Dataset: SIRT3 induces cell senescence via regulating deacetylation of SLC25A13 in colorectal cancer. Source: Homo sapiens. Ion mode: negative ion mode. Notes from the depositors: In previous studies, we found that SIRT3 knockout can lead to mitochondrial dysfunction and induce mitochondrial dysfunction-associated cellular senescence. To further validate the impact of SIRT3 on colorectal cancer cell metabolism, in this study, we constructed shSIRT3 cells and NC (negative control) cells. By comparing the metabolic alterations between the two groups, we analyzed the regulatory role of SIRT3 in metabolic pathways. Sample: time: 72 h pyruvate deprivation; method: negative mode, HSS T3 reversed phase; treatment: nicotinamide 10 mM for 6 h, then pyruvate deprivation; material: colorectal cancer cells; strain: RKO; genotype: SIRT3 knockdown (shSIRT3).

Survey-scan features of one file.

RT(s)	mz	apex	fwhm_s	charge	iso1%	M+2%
480	133.0124	1.1e6	4	-	-	-
480	464.0959	1.1e6	3	-	-	-
480	729.2672	1.0e6	3	-	-	-
480	483.2193	1.0e6	3	-	-	-
480	243.0610	9.9e5	4	-	-	-
480	376.0650	9.8e5	3	-	-	-
480	191.0182	9.7e5	4	-	-	-
480	337.0428	9.5e5	3	-	-	-
480	683.1625	9.2e5	3	-	-	-
480	373.0623	8.7e5	3	-	-	-
480	298.0780	8.4e5	3	-	-	-
480	299.0621	8.0e5	3	-	-	-
480	549.1793	7.8e5	3	-	-	-
480	462.0651	6.4e5	4	-	-	-
480	697.1789	6.3e5	4	-	-	-
480	511.1153	6.3e5	3	-	-	-
480	289.0668	4.6e5	7	-	-	-
480	625.1555	4.6e5	3	-	-	-
480	354.1043	4.4e5	3	-	-	-
480	346.0625	4.1e5	3	-	-	-
480	373.0985	3.5e5	3	-	-	-
480	479.1261	3.0e5	3	-	-	-
481	610.1110	2.0e6	3	-	-	-
481	352.0884	1.8e6	4	-	-	-
481	497.1000	1.8e6	3	-	-	-
481	664.1154	1.6e6	4	1	38	-
481	313.0778	1.5e6	3	-	-	-
481	645.1397	1.5e6	3	-	-	-
481	298.0684	1.4e6	3	-	-	-
481	628.1692	1.3e6	3	-	-	-
481	773.1943	1.3e6	3	-	-	-
481	579.1897	1.3e6	3	-	-	-
481	271.0670	1.2e6	3	-	-	-
481	463.0792	1.1e6	3	-	-	-
481	707.1631	1.1e6	3	-	-	-
481	507.1383	1.1e6	3	-	-	-
481	613.1582	1.0e6	4	-	-	-
481	740.1846	9.9e5	3	-	-	-
481	653.1521	9.4e5	4	-	-	-
481	363.0336	8.8e5	3	-	-	-
